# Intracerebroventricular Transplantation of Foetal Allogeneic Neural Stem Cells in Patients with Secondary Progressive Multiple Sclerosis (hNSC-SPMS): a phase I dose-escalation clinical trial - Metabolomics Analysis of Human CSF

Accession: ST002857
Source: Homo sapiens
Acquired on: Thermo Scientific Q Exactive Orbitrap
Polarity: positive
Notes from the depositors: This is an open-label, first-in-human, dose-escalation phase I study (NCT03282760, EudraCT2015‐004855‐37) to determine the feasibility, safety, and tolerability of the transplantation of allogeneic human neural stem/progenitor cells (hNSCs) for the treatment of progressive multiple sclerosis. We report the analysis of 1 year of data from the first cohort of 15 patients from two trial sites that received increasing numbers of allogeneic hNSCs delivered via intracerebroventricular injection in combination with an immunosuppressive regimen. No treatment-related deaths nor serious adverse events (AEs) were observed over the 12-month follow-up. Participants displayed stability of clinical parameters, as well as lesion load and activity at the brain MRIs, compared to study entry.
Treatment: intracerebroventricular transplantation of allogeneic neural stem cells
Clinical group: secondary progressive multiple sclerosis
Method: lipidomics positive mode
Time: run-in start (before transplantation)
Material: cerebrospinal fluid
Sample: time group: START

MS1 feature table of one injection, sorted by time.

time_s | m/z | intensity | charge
8 | 289.0592 | 7.7e3 | -
11 | 248.9989 | 2.7e5 | -
11 | 480.8334 | 2.5e5 | -
11 | 263.0738 | 2.3e5 | -
11 | 540.7881 | 2.2e5 | -
11 | 172.1332 | 2.1e5 | -
11 | 308.9547 | 2.0e5 | -
12 | 564.7832 | 2.6e5 | -
12 | 756.7109 | 1.9e5 | -
12 | 484.8277 | 1.9e5 | -
12 | 704.7449 | 1.9e5 | -
12 | 217.1046 | 1.3e5 | -
12 | 164.0294 | 1.3e5 | -
14 | 584.7498 | 2.6e5 | -
14 | 502.7466 | 2.6e5 | -
14 | 444.7881 | 2.6e5 | -
14 | 442.7912 | 2.4e5 | -
14 | 666.7531 | 2.3e5 | -
14 | 478.7026 | 1.8e5 | -
14 | 642.7080 | 1.6e5 | -
14 | 588.8279 | 1.6e5 | -
14 | 404.8578 | 1.5e5 | -
14 | 480.6996 | 1.4e5 | -
14 | 586.7473 | 1.3e5 | -
15 | 356.7689 | 2.5e5 | -
15 | 528.7886 | 1.6e5 | -
15 | 500.7497 | 1.6e5 | -
16 | 274.7917 | 2.7e5 | -
16 | 472.6862 | 2.2e5 | -
17 | 762.7033 | 2.3e5 | -
17 | 472.8851 | 2.3e5 | -
17 | 434.8037 | 2.2e5 | -
17 | 332.9232 | 2.2e5 | -
17 | 738.6585 | 2.2e5 | -
17 | 414.9263 | 2.1e5 | -
17 | 474.8821 | 2.1e5 | -
17 | 646.7859 | 2.1e5 | -
17 | 780.7564 | 2.0e5 | -
17 | 924.7120 | 1.8e5 | -
17 | 900.6674 | 1.7e5 | -
17 | 306.9065 | 1.7e5 | -
17 | 494.7599 | 1.6e5 | -
17 | 576.7627 | 1.6e5 | -
17 | 412.7563 | 1.6e5 | -
17 | 214.8361 | 1.6e5 | -
17 | 378.8421 | 1.4e5 | -
17 | 288.9804 | 1.3e5 | -
19 | 331.0028 | 2.7e5 | -
19 | 184.0946 | 2.7e5 | -
19 | 187.0578 | 2.1e5 | -
19 | 886.8032 | 2.0e5 | -
19 | 542.8486 | 2.0e5 | -
19 | 946.7596 | 2.0e5 | -
19 | 748.7566 | 1.9e5 | -
19 | 540.8514 | 1.9e5 | -
19 | 970.8044 | 1.9e5 | -
19 | 506.8254 | 1.9e5 | -
19 | 948.7564 | 1.8e5 | -
19 | 578.9328 | 1.6e5 | -
19 | 356.9676 | 1.4e5 | -
20 | 910.8483 | 2.4e5 | -
20 | 606.7968 | 2.3e5 | -
20 | 389.0407 | 2.3e5 | -
20 | 402.8867 | 2.3e5 | -
20 | 273.0433 | 2.2e5 | -
20 | 566.8930 | 2.1e5 | -
20 | 602.9765 | 2.0e5 | -
20 | 770.8039 | 2.0e5 | -
20 | 149.0186 | 2.0e5 | -
20 | 688.8005 | 1.9e5 | -
20 | 482.8672 | 1.8e5 | -
20 | 314.9828 | 1.7e5 | -
20 | 217.0061 | 1.7e5 | -
20 | 176.0659 | 1.6e5 | -
20 | 624.8510 | 1.6e5 | -
21 | 508.9349 | 2.7e5 | -
21 | 426.9310 | 2.5e5 | -
21 | 772.8024 | 2.4e5 | -
21 | 554.9997 | 2.3e5 | -
21 | 384.8323 | 2.3e5 | -
21 | 386.8294 | 2.3e5 | -
21 | 670.9403 | 2.3e5 | -
21 | 634.9193 | 1.9e5 | -
21 | 286.9433 | 1.7e5 | -
21 | 506.9118 | 1.6e5 | -
22 | 231.6631 | 2.6e5 | -
22 | 762.9316 | 2.6e5 | -
22 | 450.9495 | 2.4e5 | -
22 | 554.9177 | 2.3e5 | -
22 | 805.0425 | 2.3e5 | -
22 | 530.8987 | 2.2e5 | -
22 | 554.9422 | 2.2e5 | -
22 | 500.9919 | 2.2e5 | -
22 | 702.8912 | 2.1e5 | -
22 | 418.9888 | 2.1e5 | -
22 | 616.9922 | 2.0e5 | -
22 | 784.8963 | 1.8e5 | -
22 | 612.9008 | 1.8e5 | -
22 | 582.9951 | 1.7e5 | -
22 | 530.8731 | 1.7e5 | -
22 | 395.0277 | 1.7e5 | -
22 | 322.9705 | 1.6e5 | -
22 | 228.0217 | 1.5e5 | -
22 | 300.9464 | 1.2e5 | -
23 | 578.9610 | 2.7e5 | -
23 | 808.9387 | 2.2e5 | -
23 | 390.9366 | 2.2e5 | -
23 | 472.9399 | 2.2e5 | -
23 | 286.8600 | 2.1e5 | -
23 | 441.2247 | 1.9e5 | -
23 | 184.9773 | 1.9e5 | -
23 | 366.8664 | 1.6e5 | -
23 | 310.9047 | 1.5e5 | -
23 | 423.2137 | 1.4e5 | -
23 | 234.9175 | 1.4e5 | -
23 | 747.0003 | 1.1e5 | -
25 | 250.1776 | 1.8e5 | -
25 | 726.9356 | 1.8e5 | -
25 | 399.1776 | 1.7e5 | -
25 | 341.0338 | 1.6e5 | -
25 | 287.0170 | 1.3e5 | -
26 | 286.9964 | 1.0e5 | -
26 | 352.9681 | 9.4e4 | -
26 | 397.1409 | 8.9e4 | -
26 | 489.2246 | 8.2e4 | -
26 | 197.1008 | 7.8e4 | -
26 | 307.0766 | 7.1e4 | -
26 | 488.1100 | 5.6e4 | -
26 | 457.1983 | 4.8e4 | -
27 | 501.0864 | 2.7e5 | 1
27 | 649.1237 | 1.1e5 | 1
27 | 577.1026 | 1.0e5 | -
27 | 379.1306 | 7.1e4 | -
27 | 236.9983 | 6.7e4 | -
27 | 427.0678 | 6.1e4 | -
27 | 363.1563 | 5.3e4 | -
27 | 228.9835 | 3.6e4 | -
29 | 295.1174 | 2.0e5 | -
29 | 516.9742 | 7.7e4 | -
29 | 680.9795 | 6.5e4 | -
29 | 762.9822 | 5.6e4 | -
29 | 507.0942 | 4.7e4 | -
29 | 614.9540 | 4.3e4 | -
29 | 330.9568 | 3.8e4 | -
29 | 451.0020 | 3.1e4 | -
30 | 397.2007 | 1.7e5 | -
30 | 135.0803 | 1.2e5 | -
30 | 446.2536 | 7.7e4 | -
30 | 821.0238 | 7.1e4 | -
30 | 180.9783 | 6.4e4 | -
30 | 598.9771 | 6.3e4 | -
30 | 754.9983 | 6.3e4 | -
30 | 696.9561 | 3.2e4 | -
30 | 429.0670 | 2.7e4 | -
30 | 466.9800 | 2.6e4 | -
31 | 575.0156 | 2.5e5 | 1
31 | 426.9871 | 1.8e5 | -
31 | 657.0186 | 1.7e5 | 1
31 | 590.9930 | 1.2e5 | -
31 | 739.0209 | 1.1e5 | 1
31 | 672.9955 | 8.5e4 | -
31 | 363.9549 | 5.4e4 | -
31 | 435.2139 | 5.0e4 | -
31 | 335.1250 | 4.3e4 | -
31 | 778.9599 | 3.6e4 | -
31 | 699.0069 | 3.6e4 | -
31 | 903.0260 | 3.4e4 | -
31 | 147.1127 | 2.4e4 | -
32 | 353.0697 | 1.3e5 | -
32 | 297.0065 | 3.5e4 | -
32 | 527.9606 | 2.1e4 | -
34 | 183.0115 | 5.4e4 | -
34 | 304.0080 | 3.0e4 | -
35 | 508.9902 | 2.1e5 | 1
35 | 206.0274 | 9.7e4 | -
35 | 222.0051 | 7.1e4 | -
35 | 241.0359 | 5.9e4 | -
35 | 198.9890 | 5.0e4 | -
35 | 360.9581 | 4.6e4 | -
35 | 617.0045 | 4.4e4 | -
35 | 228.2686 | 3.1e4 | -
35 | 277.1759 | 2.3e4 | -
35 | 427.9910 | 2.2e4 | -
35 | 517.9773 | 1.7e4 | -
36 | 288.9919 | 1.3e5 | -
36 | 452.9982 | 8.4e4 | 1
36 | 535.0015 | 5.1e4 | -
36 | 370.9954 | 4.9e4 | -
36 | 362.9569 | 3.6e4 | -
36 | 489.0705 | 3.2e4 | -
36 | 154.1200 | 2.6e4 | -
38 | 355.0280 | 1.5e5 | 1
38 | 340.0537 | 1.1e5 | -
38 | 361.0358 | 8.8e4 | -
38 | 363.0150 | 7.0e4 | -
38 | 341.0505 | 6.6e4 | -
38 | 368.9995 | 1.9e4 | -
38 | 290.2687 | 1.8e4 | -
38 | 182.0317 | 1.7e4 | -
39 | 487.2798 | 3.4e4 | -
39 | 358.0666 | 2.5e4 | -
39 | 237.0792 | 2.3e4 | -
39 | 417.1247 | 1.9e4 | -
39 | 521.1836 | 1.6e4 | -
40 | 331.1879 | 5.8e4 | -
40 | 367.0285 | 5.5e4 | -
40 | 385.1192 | 4.5e4 | -
40 | 367.0410 | 3.9e4 | -
40 | 289.9932 | 2.6e4 | -
40 | 374.0802 | 2.1e4 | -
41 | 309.2058 | 2.1e5 | -
41 | 345.0466 | 1.2e5 | -
41 | 339.0424 | 8.9e4 | -
41 | 279.0299 | 8.8e4 | -
41 | 361.0239 | 4.4e4 | -
41 | 326.0644 | 4.0e4 | -
41 | 347.0441 | 3.7e4 | -
41 | 345.0589 | 3.6e4 | -
41 | 221.1172 | 3.5e4 | -
41 | 369.2622 | 2.8e4 | -
43 | 568.9989 | 2.6e4 | -
43 | 595.0098 | 2.2e4 | -
45 | 271.0481 | 2.4e5 | -
45 | 333.1186 | 2.3e5 | -
45 | 266.0692 | 2.0e5 | -
45 | 284.1208 | 2.0e5 | -
45 | 229.0189 | 1.9e5 | -
45 | 249.0574 | 1.9e5 | -
45 | 397.0832 | 1.9e5 | 1
45 | 329.1263 | 1.7e5 | -
45 | 250.0555 | 1.7e5 | -
45 | 285.1174 | 1.6e5 | -
45 | 230.0005 | 1.6e5 | -
45 | 334.1157 | 1.6e5 | -
45 | 331.1056 | 1.5e5 | -
45 | 251.0368 | 1.5e5 | -
45 | 209.0114 | 1.5e5 | -
45 | 338.1083 | 1.4e5 | -
45 | 137.7190 | 1.3e5 | -
45 | 230.9806 | 1.2e5 | -
45 | 252.0348 | 1.2e5 | -
45 | 265.0894 | 1.1e5 | -
45 | 210.9906 | 1.1e5 | -
45 | 375.0302 | 1.1e5 | -
45 | 230.9982 | 1.0e5 | -
45 | 302.0571 | 9.8e4 | -
45 | 254.0141 | 8.6e4 | -
45 | 266.0867 | 8.5e4 | -
45 | 268.9785 | 8.3e4 | -
45 | 253.0160 | 8.1e4 | -
45 | 359.1188 | 8.1e4 | -
45 | 208.0313 | 6.8e4 | -
45 | 287.0967 | 6.7e4 | -
45 | 253.9964 | 6.6e4 | -
45 | 419.0651 | 6.5e4 | -
45 | 419.0771 | 6.3e4 | -
45 | 270.0678 | 6.2e4 | -
45 | 288.0785 | 5.8e4 | -
45 | 247.0115 | 5.0e4 | -
45 | 268.0889 | 4.7e4 | -
45 | 289.0758 | 4.6e4 | -
45 | 179.8766 | 4.6e4 | -
45 | 191.0001 | 4.4e4 | -
45 | 271.0653 | 4.1e4 | -
45 | 303.0554 | 4.0e4 | -
45 | 290.0582 | 3.7e4 | -
45 | 165.0008 | 3.1e4 | -
45 | 553.0211 | 2.8e4 | -
45 | 211.1441 | 2.6e4 | -
45 | 218.1752 | 2.0e4 | -
45 | 570.1885 | 1.7e4 | -
47 | 286.0991 | 9.6e4 | -
47 | 192.9795 | 6.8e4 | -
47 | 441.0472 | 5.6e4 | -
47 | 343.0886 | 5.1e4 | -
47 | 203.0932 | 2.7e4 | -
47 | 313.2738 | 2.5e4 | -
47 | 140.9857 | 2.3e4 | -
48 | 486.9955 | 3.9e4 | -
48 | 143.0357 | 3.8e4 | -
48 | 472.9800 | 3.2e4 | -
48 | 183.0979 | 2.7e4 | -
48 | 206.1751 | 2.5e4 | -
48 | 220.9712 | 2.4e4 | -
48 | 169.1335 | 2.3e4 | -
48 | 139.9879 | 1.9e4 | -
49 | 397.2008 | 2.4e5 | 1
49 | 446.2534 | 2.1e5 | 1
49 | 295.1174 | 2.0e5 | -
49 | 846.4409 | 1.6e5 | 1
49 | 519.1968 | 1.5e5 | 1
49 | 135.0803 | 1.5e5 | -
49 | 241.0859 | 1.4e5 | -
49 | 488.3001 | 1.1e5 | 1
49 | 516.3320 | 9.4e4 | -
49 | 490.2800 | 7.7e4 | -
49 | 455.2533 | 7.7e4 | -
49 | 504.2961 | 7.4e4 | -
49 | 206.0774 | 5.5e4 | -
49 | 133.0649 | 3.8e4 | -
49 | 144.0325 | 3.0e4 | -
49 | 156.1020 | 2.1e4 | -
49 | 199.0754 | 2.0e4 | -
50 | 529.2910 | 8.0e4 | -
50 | 281.9518 | 4.2e4 | -
50 | 431.0040 | 4.1e4 | -
50 | 222.0551 | 4.1e4 | -
50 | 202.1287 | 3.8e4 | -
50 | 515.2752 | 3.3e4 | -
50 | 206.9889 | 2.8e4 | -
50 | 391.0126 | 2.6e4 | -
50 | 155.1178 | 2.3e4 | -
50 | 188.1757 | 1.8e4 | -
52 | 142.0349 | 2.0e5 | -
52 | 171.1491 | 7.4e4 | -
52 | 521.1364 | 4.6e4 | -
52 | 762.1787 | 2.9e4 | -
52 | 267.1224 | 2.8e4 | -
52 | 494.1728 | 2.8e4 | -
52 | 596.2239 | 2.5e4 | -
52 | 208.1333 | 1.8e4 | -
52 | 209.1283 | 1.7e4 | -
53 | 354.2848 | 1.3e5 | -
53 | 228.1595 | 3.6e4 | -
53 | 158.1176 | 2.8e4 | -
53 | 187.1441 | 2.6e4 | -
53 | 363.1563 | 2.5e4 | -
53 | 642.2098 | 2.1e4 | -
53 | 483.1544 | 2.1e4 | -
53 | 171.1380 | 1.9e4 | -
54 | 471.0185 | 3.9e4 | 1
54 | 513.0066 | 3.2e4 | -
54 | 390.0171 | 2.4e4 | -
54 | 243.1190 | 2.4e4 | -
54 | 171.1128 | 2.2e4 | -
54 | 241.2161 | 2.1e4 | -
54 | 503.1069 | 2.0e4 | -
54 | 562.1289 | 1.9e4 | -
55 | 202.0560 | 3.7e4 | -
55 | 154.0975 | 3.0e4 | -
55 | 371.3158 | 2.7e4 | -
55 | 612.1644 | 2.3e4 | -
55 | 182.0318 | 2.1e4 | -
55 | 578.1038 | 1.8e4 | -
57 | 183.0615 | 1.1e5 | -
57 | 353.0696 | 4.9e4 | -
57 | 128.1071 | 3.0e4 | -
57 | 185.1285 | 2.0e4 | -
57 | 350.0020 | 2.0e4 | -
58 | 364.9789 | 2.3e4 | -
58 | 457.1986 | 1.9e4 | -
58 | 420.9701 | 1.9e4 | -
58 | 635.1485 | 1.8e4 | -
59 | 301.1409 | 3.6e4 | -
59 | 427.0886 | 3.4e4 | -
59 | 325.2012 | 2.2e4 | -
59 | 341.0009 | 1.9e4 | -
61 | 389.0154 | 7.0e4 | -
61 | 179.0764 | 6.2e4 | -
61 | 244.1031 | 6.0e4 | -
61 | 596.2022 | 4.8e4 | -
61 | 199.0390 | 3.8e4 | -
61 | 204.0902 | 3.5e4 | -
61 | 228.2687 | 3.3e4 | -
61 | 397.1415 | 2.9e4 | -
61 | 300.0240 | 2.1e4 | -
61 | 439.1876 | 2.0e4 | -
61 | 265.1686 | 1.9e4 | -
61 | 505.0865 | 1.8e4 | -
61 | 442.2282 | 1.8e4 | -
61 | 487.1885 | 1.4e4 | -
62 | 160.0455 | 4.6e4 | -
62 | 489.2246 | 3.4e4 | -
62 | 379.1307 | 3.1e4 | -
62 | 157.0973 | 1.8e4 | -
62 | 776.2317 | 1.7e4 | -
62 | 176.0231 | 1.7e4 | -
62 | 326.0245 | 1.5e4 | -
62 | 424.2175 | 1.4e4 | -
63 | 413.0731 | 2.2e5 | 1
63 | 158.0125 | 1.2e5 | -
63 | 429.0473 | 7.1e4 | -
63 | 221.0871 | 3.5e4 | -
63 | 487.2805 | 2.6e4 | -
63 | 381.1670 | 2.2e4 | -
63 | 239.1489 | 2.1e4 | -
63 | 307.0627 | 2.1e4 | -
63 | 485.2731 | 2.0e4 | -
63 | 195.0541 | 2.0e4 | -
63 | 521.1837 | 1.9e4 | -
63 | 360.0569 | 1.8e4 | -
63 | 200.1133 | 1.4e4 | -
65 | 487.0922 | 1.6e5 | 1
65 | 297.2038 | 8.9e4 | -
65 | 349.0006 | 6.4e4 | -
65 | 404.9931 | 6.1e4 | -
65 | 465.1101 | 4.6e4 | -
65 | 257.2112 | 2.7e4 | -
65 | 226.1801 | 2.1e4 | -
65 | 194.1179 | 1.4e4 | -
